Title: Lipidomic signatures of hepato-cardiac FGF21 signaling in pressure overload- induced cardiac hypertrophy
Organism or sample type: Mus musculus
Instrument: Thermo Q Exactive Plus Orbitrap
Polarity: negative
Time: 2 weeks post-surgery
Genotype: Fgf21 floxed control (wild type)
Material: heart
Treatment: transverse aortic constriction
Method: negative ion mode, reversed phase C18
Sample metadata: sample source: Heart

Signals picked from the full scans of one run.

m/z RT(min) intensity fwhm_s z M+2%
481.0131 8.81 7.1e4 9 - -
793.5490 8.82 1.7e5 8 - -
529.0308 8.82 1.1e5 40 - -
891.4669 8.82 8.5e4 7 - -
308.9981 8.82 8.5e4 15 - -
641.0446 8.82 8.0e4 6 - -
625.0500 8.82 7.6e4 21 - -
230.9878 8.82 6.7e4 11 - -
645.0570 8.82 6.6e4 12 - -
728.5246 8.83 1.9e5 10 - -
387.0270 8.83 1.4e5 21 - -
373.0111 8.83 1.3e5 40 - -
862.5619 8.83 1.3e5 15 - -
317.0050 8.83 7.3e4 14 - -
169.0070 8.83 7.1e4 4 - -
623.0345 8.83 7.0e4 14 - -
892.5386 8.85 1.9e5 10 - -
837.5858 8.85 1.6e5 13 - -
1482.0911 8.86 2.2e5 8 1 -
455.0145 8.86 8.7e4 85 - -
647.0529 8.86 7.5e4 34 - -
332.9985 8.86 7.1e4 33 - -
557.0622 8.86 7.1e4 15 - -
605.0438 8.86 6.6e4 38 - -
927.4907 8.87 2.4e5 11 - -
719.5438 8.87 1.9e5 10 - -
356.9997 8.87 8.9e4 24 - -
515.0151 8.87 7.5e4 42 - -
471.0274 8.87 6.4e4 11 - -
768.5319 8.88 1.0e5 11 - -
729.5279 8.88 1.0e5 11 - -
583.0398 8.88 9.1e4 68 - -
276.9917 8.88 8.2e4 28 - -
763.5391 8.88 7.5e4 8 - -
503.0152 8.88 7.2e4 8 - -
836.5815 8.89 3.0e5 12 - -
782.5735 8.89 1.6e5 10 - -
1484.0976 8.89 1.1e5 7 - -
846.5478 8.89 1.1e5 9 - -
509.0244 8.89 7.4e4 40 - -
307.0024 8.89 6.9e4 33 - -
896.4601 8.90 1.8e5 15 - -
926.4931 8.90 1.7e5 8 - -
305.0231 8.90 1.2e5 15 - -
212.9972 8.90 9.8e4 16 - -
162.9975 8.90 8.1e4 40 - -
284.9970 8.90 6.9e4 31 - -
1038.6810 8.90 6.8e4 8 1 -
185.0021 8.90 6.7e4 43 - -
850.5978 8.91 1.4e5 11 1 -
893.5414 8.91 1.1e5 8 - -
337.0298 8.91 1.1e5 35 - -
909.4578 8.91 9.9e4 5 - -
837.5500 8.91 7.3e4 13 - -
928.4926 8.92 1.4e5 10 - -
405.0173 8.92 1.1e5 20 - -
447.0278 8.92 1.0e5 45 - -
230.9880 8.92 8.3e4 4 - -
501.0365 8.92 8.2e4 41 - -
633.0372 8.92 7.7e4 40 - -
467.0143 8.92 7.5e4 17 - -
303.0074 8.92 7.4e4 23 - -
565.0123 8.92 7.1e4 33 - -
539.0348 8.92 7.0e4 24 - -
312.9921 8.92 6.3e4 7 - -
401.0060 8.93 1.0e5 19 - -
437.0234 8.93 9.9e4 24 - -
186.9977 8.93 9.4e4 37 - -
298.9963 8.93 7.0e4 23 - -
593.0437 8.93 6.9e4 38 - -
721.0692 8.93 6.3e4 5 - -
212.9972 8.94 1.4e5 4 - -
371.0153 8.94 1.1e5 38 - -
403.0217 8.94 9.1e4 9 - -
401.0425 8.94 7.5e4 29 - -
238.9945 8.94 7.4e4 37 - -
240.9906 8.94 7.0e4 34 - -
315.0078 8.94 6.5e4 18 - -
351.0091 8.95 1.3e5 38 - -
786.5667 8.95 7.9e4 14 - -
481.0129 8.95 7.4e4 21 - -
377.0049 8.95 6.9e4 9 - -
367.0208 8.95 6.9e4 15 - -
597.0553 8.95 6.5e4 40 - -
813.5849 8.95 6.5e4 11 - -
152.9956 8.96 1.4e5 14 - -
340.8600 8.96 1.0e5 11 - -
333.0184 8.96 1.0e5 9 - -
397.0310 8.96 8.9e4 12 - -
244.9851 8.96 7.8e4 14 - -
445.0121 8.96 7.6e4 35 - -
267.0064 8.96 7.0e4 41 - -
182.9864 8.96 6.9e4 16 - -
451.0026 8.96 6.5e4 31 - -
342.8556 8.97 1.2e5 26 - -
339.0087 8.97 9.5e4 28 - -
431.0160 8.97 7.4e4 17 - -
515.0518 8.97 7.2e4 30 - -
250.9948 8.98 1.4e5 27 - -
341.8579 8.98 1.1e5 12 - -
